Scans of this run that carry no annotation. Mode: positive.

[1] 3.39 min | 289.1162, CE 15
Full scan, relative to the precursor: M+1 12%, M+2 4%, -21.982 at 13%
Very strong [above 70% of base peak]: 133.9827; 163.9931; 190.0085; 289.1149
Strong [30-70%]: 107.9672; 115.0556; 145.9806; 149.0924; 160.0000; 161.9777; 201.0966; 202.0870; 256.7516
Medium [10-30%]: 105.0689; 136.9338; 147.0908; 166.0043; 202.1002

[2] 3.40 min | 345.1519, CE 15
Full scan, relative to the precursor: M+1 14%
Very strong [above 70% of base peak]: 345.1519
Medium [10-30%]: 111.9801; 139.1118; 147.1037; 154.8316; 179.0438; 183.0166; 184.0474; 185.1141; 187.1439; 208.0768; 213.1064; 234.9989; 252.1884; 259.0285; 261.9517; 313.0727; 328.1506

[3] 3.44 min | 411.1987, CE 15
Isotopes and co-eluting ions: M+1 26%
Very strong [above 70% of base peak]: 235.1656
Strong [30-70%]: 121.1009; 411.2009
Medium [10-30%]: 107.0872; 134.8850; 179.1081; 179.1443; 191.0894; 196.1787; 208.9418; 225.0444; 235.0984; 251.8043; 278.1859; 305.2216; 339.3705; 364.1495; 386.4325

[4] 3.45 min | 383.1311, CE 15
Very strong [above 70% of base peak]: 207.0997; 383.1273
Strong [30-70%]: 112.0640; 149.0275; 164.9674; 195.9418; 197.0114; 199.0194; 205.0866; 206.0880; 208.0045; 265.0281; 266.0555; 273.2570; 296.3078; 323.1411; 345.1099; 367.1413

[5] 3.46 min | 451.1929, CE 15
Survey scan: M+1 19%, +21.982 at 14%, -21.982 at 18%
Very strong [above 70% of base peak]: 275.1620
Strong [30-70%]: 279.1968
Medium [10-30%]: 143.0495; 151.9922; 162.9840; 168.9763; 202.0794; 203.0692; 204.1766; 253.0175; 261.0930; 267.0944; 274.1529; 277.1773; 277.1893; 278.1776; 373.0841; 413.2655

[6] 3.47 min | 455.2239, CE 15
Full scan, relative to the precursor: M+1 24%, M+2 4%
Very strong [above 70% of base peak]: 279.1951
Strong [30-70%]: 133.0662; 145.0969; 180.0700; 190.0148; 193.0580; 214.9841; 219.1354; 222.0043; 237.1312; 248.8878; 259.0230; 265.0157; 279.1553; 279.1635; 283.1806; 381.1343; 455.2182

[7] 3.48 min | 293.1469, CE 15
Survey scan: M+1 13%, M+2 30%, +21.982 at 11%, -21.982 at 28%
Very strong [above 70% of base peak]: 161.9770
Strong [30-70%]: 133.9798; 163.9929; 293.1481
Medium [10-30%]: 105.0698; 107.9667; 120.9736; 121.9832; 125.9776; 136.9905; 145.9822; 156.0438; 159.9967; 162.9813; 179.9892; 200.9821; 251.1512; 257.0879

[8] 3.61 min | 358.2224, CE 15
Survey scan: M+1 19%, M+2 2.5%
Very strong [above 70% of base peak]: 170.0589
Strong [30-70%]: 105.0702; 121.1029; 179.1057; 358.2180
Medium [10-30%]: 133.1031; 160.0584; 179.0702; 205.9961; 227.0637; 228.0337; 252.9522; 283.0384; 286.1391; 287.1198; 301.0421; 315.1682; 358.2234

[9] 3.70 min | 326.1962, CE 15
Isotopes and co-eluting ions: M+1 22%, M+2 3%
Very strong [above 70% of base peak]: 209.8733
Strong [30-70%]: 212.0370; 230.0520; 241.0646; 285.0564
Medium [10-30%]: 112.0076; 133.0316; 151.0421; 212.0426; 223.0501; 227.8845; 227.8899; 242.0727; 245.8956; 270.0519; 279.0516; 280.2035; 283.1064

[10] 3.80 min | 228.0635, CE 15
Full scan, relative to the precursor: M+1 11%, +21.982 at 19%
Very strong [above 70% of base peak]: 187.0088
Medium [10-30%]: 118.0807; 136.9705; 157.9814; 185.9966; 188.0145; 189.9193; 190.9357
Weak [below 10%]: 127.0583; 134.9776; 155.0873; 159.9995; 161.0019; 178.0131; 180.1069; 187.9937; 189.0887; 228.0604

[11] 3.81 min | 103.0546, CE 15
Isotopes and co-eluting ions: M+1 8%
Very strong [above 70% of base peak]: 103.0560
Medium [10-30%]: 103.0506; 103.0722

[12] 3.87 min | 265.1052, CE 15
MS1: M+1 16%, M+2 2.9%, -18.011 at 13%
Very strong [above 70% of base peak]: 105.0346; 107.0872; 119.0184; 132.9060; 135.0131; 141.0705; 150.9169; 156.8916
Strong [30-70%]: 101.0723; 115.9693; 128.0622; 130.0798; 147.9115; 149.0618; 151.9245; 162.0102; 163.0456; 179.0848

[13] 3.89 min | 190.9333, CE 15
Very strong [above 70% of base peak]: 116.0652
Strong [30-70%]: 107.0466; 109.1014; 130.0686; 135.0468; 141.0671; 147.0456; 147.0800; 147.9952; 148.1227; 149.9083; 150.0475; 151.0249; 161.0973; 163.0753; 188.0654
Medium [10-30%]: 121.1036; 135.0796

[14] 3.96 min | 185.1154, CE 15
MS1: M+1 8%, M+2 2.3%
Very strong [above 70% of base peak]: 102.0457; 118.0676; 120.0098; 126.0209; 127.0190; 141.0728; 142.0662
Strong [30-70%]: 116.9343; 128.0614; 132.0558; 141.0677; 145.0286; 158.0709

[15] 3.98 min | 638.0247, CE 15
Very strong [above 70% of base peak]: 159.1122; 214.0818; 323.3602; 632.0110
Strong [30-70%]: 117.0647; 183.1476; 232.0896; 256.1291; 281.8881; 285.1544; 389.2462; 440.7108; 454.2378; 485.3212; 519.0490; 543.3210; 603.6611; 612.5965

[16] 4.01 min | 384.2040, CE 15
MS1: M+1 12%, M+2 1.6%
Very strong [above 70% of base peak]: 113.9727; 209.1141; 217.1610; 258.0217
Strong [30-70%]: 107.0501; 143.9846; 146.1035; 151.9958; 160.9901; 187.1135; 191.1108; 257.3185; 289.0810; 290.8033; 324.9368; 327.8070; 340.2025; 384.2096

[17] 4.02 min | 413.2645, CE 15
Very strong [above 70% of base peak]: 133.0950; 181.0056; 215.0921; 221.0868; 413.2608
Strong [30-70%]: 123.0793; 140.0338; 151.0198; 169.0330; 181.1071; 183.0443; 193.1230; 227.0622; 237.1047; 239.1589; 251.0868; 278.1134; 388.1729

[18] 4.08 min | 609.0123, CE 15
Very strong [above 70% of base peak]: 140.0700; 318.0435; 353.0590; 382.1694; 486.3052; 507.0184; 530.3160; 578.8499
Strong [30-70%]: 128.0889; 252.0813; 308.1060; 337.1621; 407.9689; 447.9758; 475.2423; 493.0802; 522.8193; 577.2938

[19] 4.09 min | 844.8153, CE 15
Very strong [above 70% of base peak]: 286.1768; 349.0912; 789.6630; 836.1375
Strong [30-70%]: 293.1757; 360.1836; 455.9813; 462.1393; 463.0376; 479.2267; 499.7513; 563.0260; 650.1154; 655.2567; 686.9703; 738.5990; 784.6292; 830.8826

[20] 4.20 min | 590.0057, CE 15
Very strong [above 70% of base peak]: 159.1141
Medium [10-30%]: 114.0910; 115.0870; 160.1147; 171.0745; 200.1427; 201.1236; 209.1046; 320.0180; 338.1440; 375.3964; 391.1391; 471.2298; 489.2321; 516.2928; 536.9732; 543.3260; 544.3348

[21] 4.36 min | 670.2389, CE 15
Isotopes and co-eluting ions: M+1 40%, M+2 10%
Very strong [above 70% of base peak]: 281.0964; 298.0983
Strong [30-70%]: 154.0201; 254.0804; 280.0855; 280.0916; 293.1466; 299.0983; 425.1235
Medium [10-30%]: 130.0499; 183.9928; 253.0960; 267.0696; 283.0928; 371.0966; 500.1122; 508.1115; 654.2239

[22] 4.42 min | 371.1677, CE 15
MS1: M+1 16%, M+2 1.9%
Very strong [above 70% of base peak]: 151.0766
Medium [10-30%]: 138.9720; 140.9225; 143.0430; 149.1313; 152.0760; 152.0803; 159.0000; 160.0002; 162.0114; 168.0632; 177.0699; 193.0328; 213.1138; 217.1294; 245.9933; 253.1949; 265.1254

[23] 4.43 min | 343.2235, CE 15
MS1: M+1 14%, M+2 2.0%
Very strong [above 70% of base peak]: 146.9882; 157.9833; 197.0847; 265.0541; 301.9801
Strong [30-70%]: 112.1124; 122.9856; 145.0651; 147.9959; 162.0571; 175.0064; 177.0880; 179.0380; 209.1299; 240.1840; 244.9173; 258.9407; 259.0293

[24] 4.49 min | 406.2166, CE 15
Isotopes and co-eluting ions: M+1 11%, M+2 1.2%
Very strong [above 70% of base peak]: 406.2201
Strong [30-70%]: 156.9984
Medium [10-30%]: 107.0849; 122.9883; 135.1154; 149.0952; 161.1120; 178.0345; 188.0586; 189.8680; 205.1567; 229.0524; 231.0947; 231.1335; 233.1145; 288.1168; 318.1783; 326.8329

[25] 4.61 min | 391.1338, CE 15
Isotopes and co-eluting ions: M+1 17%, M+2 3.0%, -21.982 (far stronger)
Very strong [above 70% of base peak]: 391.1351
Strong [30-70%]: 153.0013; 154.0200; 159.8765; 170.8877; 198.8526; 203.1057; 220.1000; 263.8342; 279.1281; 290.0192; 311.1729; 313.8306; 349.1507
Medium [10-30%]: 232.0332; 233.0597; 242.9384; 275.0921

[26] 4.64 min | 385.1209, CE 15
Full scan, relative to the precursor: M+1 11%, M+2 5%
Very strong [above 70% of base peak]: 246.9727
Strong [30-70%]: 151.1148; 177.0231; 184.0769; 211.8517; 214.0735; 224.1031; 236.8384; 237.0504; 248.0072; 265.0505; 265.0957; 278.0793; 280.8258; 294.0152; 295.7358; 307.1380; 323.1056

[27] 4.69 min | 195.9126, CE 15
Very strong [above 70% of base peak]: 124.0537; 153.0744; 167.0850
Strong [30-70%]: 107.0854; 111.0126; 117.0568; 117.9345; 126.0895; 128.0609; 140.0467; 151.0605; 154.9674; 156.9587; 159.1195; 165.0673; 179.9208; 185.0594; 188.0410

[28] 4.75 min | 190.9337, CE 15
Very strong [above 70% of base peak]: 156.8204
Strong [30-70%]: 107.0499; 115.0534; 117.0686; 131.0478; 135.0449; 146.0887; 147.0694; 160.9089; 161.0939; 187.0358
Medium [10-30%]: 103.0539; 114.9888; 135.0798; 163.1101

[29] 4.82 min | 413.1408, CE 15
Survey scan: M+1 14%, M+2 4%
Very strong [above 70% of base peak]: 237.1111
Strong [30-70%]: 142.1062; 197.0979; 237.1048
Medium [10-30%]: 156.9766; 179.0554; 190.1713; 191.9922; 194.0897; 202.0831; 208.1136; 224.0490; 226.1680; 235.1495; 260.0842; 294.9171; 369.9461; 413.1436

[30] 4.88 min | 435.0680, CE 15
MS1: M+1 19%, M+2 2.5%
Very strong [above 70% of base peak]: 353.0966
Medium [10-30%]: 212.0058; 309.0715; 323.0481; 331.1160; 332.1184; 354.0946; 354.1037; 355.1094; 435.0686
Weak [below 10%]: 248.8304; 269.0766; 279.3205; 318.1019; 323.0883; 324.0608; 332.1287; 339.0908

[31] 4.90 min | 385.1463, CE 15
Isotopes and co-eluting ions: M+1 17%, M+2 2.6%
Very strong [above 70% of base peak]: 156.0795; 209.1198; 223.0975; 242.1278; 297.1108; 347.0828
Strong [30-70%]: 115.0537; 187.8435; 191.1114; 196.0442; 197.8468; 203.1065; 211.1299; 211.1683; 261.0780; 269.0413; 280.9693; 314.0283

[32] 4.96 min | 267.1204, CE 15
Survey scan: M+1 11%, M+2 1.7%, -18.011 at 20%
Very strong [above 70% of base peak]: 267.1225
Strong [30-70%]: 129.0690; 130.0500; 132.9034; 138.0555; 143.0837; 144.9881; 148.9228; 153.9127; 156.8358; 164.0629; 168.9238; 175.0423; 191.0744; 192.0969; 207.0692; 236.9838; 248.0515

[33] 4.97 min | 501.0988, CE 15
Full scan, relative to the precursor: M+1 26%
Very strong [above 70% of base peak]: 131.0835; 166.0609; 199.0399; 227.0168; 285.0158; 306.1659; 316.6909; 325.0651; 336.3997; 387.0676; 471.2365; 486.2032; 491.2595
Strong [30-70%]: 137.0625; 203.0443; 246.0203; 317.2355; 430.7789

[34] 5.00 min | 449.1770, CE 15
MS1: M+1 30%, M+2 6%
Very strong [above 70% of base peak]: 449.1777
Medium [10-30%]: 274.1435
Weak [below 10%]: 113.9866; 115.0540; 133.0662; 147.0440; 152.1056; 152.1126; 171.0428; 189.0541; 190.0598; 272.7953; 275.1432; 275.1614; 278.2021; 370.8626; 406.6716; 416.2608

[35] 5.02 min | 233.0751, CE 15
Very strong [above 70% of base peak]: 132.9040; 133.9102; 151.9238
Strong [30-70%]: 125.0241; 133.9030; 134.8923; 144.0947; 149.9031; 149.9079; 150.9107; 150.9164; 151.1058; 178.9122; 192.0208
Medium [10-30%]: 110.0624; 168.9183; 196.0669; 201.0933

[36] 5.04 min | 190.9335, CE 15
Very strong [above 70% of base peak]: 107.0493; 149.0252
Strong [30-70%]: 109.0216; 110.0372; 132.9020; 135.0193; 149.0611; 149.1332; 150.0652; 161.0995; 167.0679
Medium [10-30%]: 119.0876; 131.9602; 153.0689; 189.0345

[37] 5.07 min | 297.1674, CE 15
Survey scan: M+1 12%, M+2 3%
Very strong [above 70% of base peak]: 105.0701; 131.0869; 133.0086; 133.1027; 144.8281; 163.9909; 165.0725; 176.9880; 200.7652; 237.7936; 253.1930
Strong [30-70%]: 166.9375; 168.8644; 169.1052; 172.8640; 179.0905; 194.9151; 249.7254

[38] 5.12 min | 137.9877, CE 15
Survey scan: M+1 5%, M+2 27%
Very strong [above 70% of base peak]: 107.0487

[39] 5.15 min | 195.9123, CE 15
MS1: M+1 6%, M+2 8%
Very strong [above 70% of base peak]: 138.0650; 141.0691; 155.0872
Strong [30-70%]: 115.9668; 116.9306; 117.9356; 128.0649; 129.0714; 130.9779; 156.8499; 158.9624; 167.0867; 171.1159; 178.8890; 185.1176; 186.0149

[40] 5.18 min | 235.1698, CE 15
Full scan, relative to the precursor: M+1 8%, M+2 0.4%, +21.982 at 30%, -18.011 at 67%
Very strong [above 70% of base peak]: 132.9038
Strong [30-70%]: 133.9112; 167.9155
Medium [10-30%]: 129.0693; 131.0505; 132.0552; 132.9970; 133.9030; 149.9068; 150.9115; 152.9164; 163.9065; 168.9243; 178.9119; 179.9603; 180.1353; 190.8840; 195.9142

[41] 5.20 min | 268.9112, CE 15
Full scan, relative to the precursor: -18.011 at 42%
Very strong [above 70% of base peak]: 157.9324; 166.9332; 175.2250; 191.8405
Strong [30-70%]: 139.9250; 144.1775; 148.9244; 148.9956; 157.0804; 158.9086; 182.0975; 196.7870; 205.1112; 214.8567; 219.2089; 244.2172; 250.0389; 255.2163

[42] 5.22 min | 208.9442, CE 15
Very strong [above 70% of base peak]: 132.9050; 159.9588
Strong [30-70%]: 107.0513; 142.0075; 149.9068; 150.9153; 167.9172; 180.9290; 184.0711; 189.0496
Medium [10-30%]: 111.8943; 120.9563; 131.9326; 131.9729; 163.1309; 168.9238; 187.0082; 191.0834

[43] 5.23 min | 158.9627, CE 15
Very strong [above 70% of base peak]: 132.0556; 137.9403; 145.0670

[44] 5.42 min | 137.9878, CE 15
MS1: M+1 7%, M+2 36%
Very strong [above 70% of base peak]: 115.0549
Strong [30-70%]: 115.0419
Medium [10-30%]: 113.0380

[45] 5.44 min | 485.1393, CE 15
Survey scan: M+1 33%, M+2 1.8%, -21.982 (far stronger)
Very strong [above 70% of base peak]: 170.0609; 212.9487; 247.1005; 311.1161; 424.1481
Strong [30-70%]: 179.0385; 194.0585; 223.0451; 226.0442; 227.1432; 235.0968; 239.0482; 283.0347; 289.0561; 295.1197; 309.1754; 332.8097; 368.0484

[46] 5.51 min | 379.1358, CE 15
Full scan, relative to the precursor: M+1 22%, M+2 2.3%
Very strong [above 70% of base peak]: 189.0917; 261.9232
Strong [30-70%]: 110.0612; 134.0492; 159.0759; 163.0502; 167.0714; 175.9573; 191.0356; 204.1456; 223.0465; 257.1507; 260.1089; 289.0799; 296.8081; 324.9680; 336.1896; 379.1375

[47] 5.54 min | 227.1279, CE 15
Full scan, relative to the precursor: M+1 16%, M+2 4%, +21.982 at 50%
Very strong [above 70% of base peak]: 149.9064
Strong [30-70%]: 171.0919; 212.0887
Medium [10-30%]: 103.0071; 114.0565; 115.9664; 123.9970; 127.0533; 128.0628; 132.9042; 150.9133; 151.9751; 167.0793; 172.9178; 177.0869; 187.0745; 198.0128; 198.0797

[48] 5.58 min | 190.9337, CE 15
Very strong [above 70% of base peak]: 131.0159
Strong [30-70%]: 107.0523; 135.0409; 135.0663; 173.0270; 178.0657

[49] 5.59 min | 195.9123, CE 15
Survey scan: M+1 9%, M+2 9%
Very strong [above 70% of base peak]: 113.9625; 141.0710
Strong [30-70%]: 115.9638; 117.9620; 118.9167; 138.9528; 153.0700; 166.0745; 169.9389; 179.0875
Medium [10-30%]: 116.9299; 117.9575; 118.9276; 135.0775; 138.9568; 167.0848

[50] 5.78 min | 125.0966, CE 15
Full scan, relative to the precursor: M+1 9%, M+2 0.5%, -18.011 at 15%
Very strong [above 70% of base peak]: 109.0408

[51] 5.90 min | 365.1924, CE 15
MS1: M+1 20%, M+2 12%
Very strong [above 70% of base peak]: 164.0261
Strong [30-70%]: 128.0554; 142.0790; 143.0904; 145.1028; 149.0955; 159.1156; 167.0866; 169.1012; 173.0950; 183.1160; 187.0816; 189.0887; 227.0958; 287.1222; 287.1277; 324.9732; 331.2339

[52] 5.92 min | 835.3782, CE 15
Very strong [above 70% of base peak]: 293.1732; 647.8141
Strong [30-70%]: 138.0690; 172.9549; 294.1751; 354.1201; 359.1382; 385.1459; 438.0898; 475.7445; 541.2625; 560.7991; 660.3405; 688.3268; 709.3626; 785.0328; 793.9357; 818.3583

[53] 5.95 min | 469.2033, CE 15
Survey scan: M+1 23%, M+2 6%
Very strong [above 70% of base peak]: 293.1726
Strong [30-70%]: 345.1828
Medium [10-30%]: 294.1739
Weak [below 10%]: 152.0677; 198.1153; 286.1656; 294.1825; 295.1818; 295.1902; 296.1265; 298.0522; 324.1335; 332.0406; 342.9003; 344.1768; 364.1761; 373.1987; 469.1994

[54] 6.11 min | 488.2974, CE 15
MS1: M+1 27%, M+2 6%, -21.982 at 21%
Very strong [above 70% of base peak]: 228.1507; 255.1198; 277.1436
Strong [30-70%]: 145.0315; 145.0677; 149.1338; 186.0517; 215.1422; 219.1119; 233.0247; 279.0539; 287.1053; 295.2100; 311.1419; 349.0129; 353.9968; 410.1852; 447.1595

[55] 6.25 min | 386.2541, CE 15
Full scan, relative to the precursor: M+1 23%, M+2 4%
Very strong [above 70% of base peak]: 117.0510; 131.0827; 160.0776; 162.0500; 175.1149; 252.8757
Strong [30-70%]: 141.0209; 147.0859; 148.0038; 159.0812; 168.0838; 169.0976; 233.0872; 238.0770; 244.0770; 280.0701; 287.1632; 327.1984

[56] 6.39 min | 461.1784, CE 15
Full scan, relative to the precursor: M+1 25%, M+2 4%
Very strong [above 70% of base peak]: 203.0707; 288.1597
Medium [10-30%]: 137.0614; 171.0434
Weak [below 10%]: 115.0545; 122.0370; 143.0509; 144.0508; 152.1057; 160.0537; 161.0605; 175.0746; 188.0476; 204.0741; 287.1243; 287.1610; 289.1625; 369.2409

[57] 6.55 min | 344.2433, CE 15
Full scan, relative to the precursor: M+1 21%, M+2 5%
Very strong [above 70% of base peak]: 107.0880; 165.0702; 179.0855; 193.1051; 208.0723; 224.1560; 275.1460
Strong [30-70%]: 107.0499; 116.0610; 120.0915; 121.0972; 155.0865; 176.8845; 197.0754; 205.1529; 223.1167; 251.1119; 287.1100

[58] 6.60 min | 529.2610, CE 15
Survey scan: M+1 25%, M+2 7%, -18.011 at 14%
Very strong [above 70% of base peak]: 353.2336
Strong [30-70%]: 143.0878; 180.1019; 277.0999; 355.1900; 355.2261; 488.8982
Medium [10-30%]: 222.0876; 231.0490; 263.1823; 275.0315; 289.1584; 311.1994; 335.2154; 355.2508; 357.1970; 387.1873; 453.0926

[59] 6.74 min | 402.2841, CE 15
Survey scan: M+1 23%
Very strong [above 70% of base peak]: 109.1013; 255.2026; 257.7785; 360.1038; 402.2837
Strong [30-70%]: 109.0667; 125.0979; 131.0877; 157.1022; 181.1578; 193.0554; 209.0815; 239.1182; 285.1252; 291.1940; 307.2418; 356.1757; 367.2252

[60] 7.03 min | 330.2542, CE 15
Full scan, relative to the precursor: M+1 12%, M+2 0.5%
Very strong [above 70% of base peak]: 136.0591; 152.0615; 160.1198; 196.0886; 201.1348; 216.1154; 217.0924
Strong [30-70%]: 102.0951; 107.0869; 119.0860; 129.0685; 133.1000; 147.1175; 165.0188; 191.1076; 215.1727; 233.1029; 250.1079

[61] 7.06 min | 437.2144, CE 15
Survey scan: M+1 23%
Very strong [above 70% of base peak]: 437.2132
Strong [30-70%]: 209.1186; 261.1840; 367.1378
Medium [10-30%]: 153.0553; 199.0222; 203.1415; 223.1331; 262.1855
Weak [below 10%]: 135.0424; 135.0822; 139.0398; 141.0203; 157.0667; 181.0121; 261.1431; 265.1823; 349.1574

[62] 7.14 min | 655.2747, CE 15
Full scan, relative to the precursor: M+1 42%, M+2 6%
Very strong [above 70% of base peak]: 655.2755
Weak [below 10%]: 283.9904; 299.1079; 347.1183; 383.0474; 481.2529; 481.2975; 482.1798; 523.2314; 543.1688; 580.1479; 586.2983; 596.2480; 596.2680; 597.2677; 597.3909; 606.5038; 637.8282

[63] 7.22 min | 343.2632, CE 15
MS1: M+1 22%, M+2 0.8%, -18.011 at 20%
Very strong [above 70% of base peak]: 327.2699
Strong [30-70%]: 109.1031; 112.9925; 121.1014; 129.0727; 133.0647; 204.8413; 218.0805; 309.1706; 343.2608
Medium [10-30%]: 114.9851; 192.0938; 192.2044; 204.0483; 254.2012; 301.1501; 309.1640; 327.1603

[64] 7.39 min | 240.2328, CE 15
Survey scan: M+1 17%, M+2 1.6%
Very strong [above 70% of base peak]: 240.2295
Medium [10-30%]: 101.1228; 102.9594; 115.0554; 125.9372; 129.9394; 140.8391; 167.0409; 167.8296; 174.1309; 174.8573; 176.8600; 186.0406; 190.9958; 197.8399; 200.1730; 212.8673; 216.8552

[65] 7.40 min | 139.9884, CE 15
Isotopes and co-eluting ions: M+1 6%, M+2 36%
Very strong [above 70% of base peak]: 105.9161
Strong [30-70%]: 100.9568; 115.0542; 128.0579

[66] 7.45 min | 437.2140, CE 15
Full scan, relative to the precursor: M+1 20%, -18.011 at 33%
Very strong [above 70% of base peak]: 219.1783; 335.0863
Strong [30-70%]: 107.0848; 176.9914; 193.0066; 197.0690; 212.1569; 216.1544; 219.1695; 275.7567; 295.0919; 302.7239; 334.9901; 353.7787; 367.9253; 390.1566; 397.1277; 420.2027

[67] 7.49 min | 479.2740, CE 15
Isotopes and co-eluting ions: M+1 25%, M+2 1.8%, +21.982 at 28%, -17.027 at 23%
Very strong [above 70% of base peak]: 438.2963
Strong [30-70%]: 439.3006
Medium [10-30%]: 440.3059
Weak [below 10%]: 155.0889; 161.0970; 170.0586; 172.1197; 175.0742; 216.1369; 236.8424; 284.9939; 305.2106; 306.2396; 349.1660; 350.1783; 363.7050; 425.1228; 439.2496

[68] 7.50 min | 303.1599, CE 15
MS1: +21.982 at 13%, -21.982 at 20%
Very strong [above 70% of base peak]: 133.1024; 136.9902; 147.9995; 159.0810; 162.0925; 202.1482; 211.1426; 225.0617
Strong [30-70%]: 119.0847; 121.1014; 123.9088; 128.0622; 146.0579; 151.0771; 171.0460; 196.1130; 241.1963; 303.1578

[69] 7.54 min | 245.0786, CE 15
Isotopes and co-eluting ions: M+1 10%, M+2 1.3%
Very strong [above 70% of base peak]: 152.9151
Strong [30-70%]: 103.0526; 127.0541; 129.0713; 136.1055; 146.0601; 149.9079; 153.0170; 161.0716; 171.1150; 177.0723; 190.0949; 201.1009; 204.1420; 230.1131; 230.1207

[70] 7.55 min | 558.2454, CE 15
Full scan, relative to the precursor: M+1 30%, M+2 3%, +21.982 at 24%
Very strong [above 70% of base peak]: 334.0255; 438.2958; 438.3039
Strong [30-70%]: 129.0913; 142.9388; 172.0619; 278.0659; 286.8546; 327.1814; 337.2509; 388.2040; 399.6501; 432.8850; 439.3028; 464.0456; 521.2847; 539.3109; 547.0439

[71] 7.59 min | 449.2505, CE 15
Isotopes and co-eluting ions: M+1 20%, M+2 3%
Very strong [above 70% of base peak]: 449.2498
Strong [30-70%]: 431.2399
Medium [10-30%]: 432.2380
Weak [below 10%]: 154.0750; 159.1193; 182.0012; 192.1347; 225.1647; 253.1952; 275.1592; 275.2044; 326.7018; 347.1509; 348.1527; 389.1791; 391.2479; 432.2489; 433.2453

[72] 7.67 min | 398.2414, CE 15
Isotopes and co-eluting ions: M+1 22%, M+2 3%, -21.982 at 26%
Very strong [above 70% of base peak]: 398.2413

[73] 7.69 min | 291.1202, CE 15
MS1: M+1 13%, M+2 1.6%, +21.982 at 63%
Very strong [above 70% of base peak]: 140.9139; 176.9113; 211.1007; 232.2093; 259.7686
Strong [30-70%]: 136.1129; 147.1142; 194.9065; 209.0804; 211.1804; 247.0340

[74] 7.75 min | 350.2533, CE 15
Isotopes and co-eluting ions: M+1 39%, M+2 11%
Very strong [above 70% of base peak]: 115.0925; 135.0816; 198.0064; 306.1158
Strong [30-70%]: 116.0987; 134.1035; 143.0871; 192.0469; 194.0484; 195.8218; 221.0357; 230.8179; 271.2229; 271.2796; 291.1236; 303.1385; 311.1266; 314.3031

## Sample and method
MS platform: Waters SYNAPT G2-S
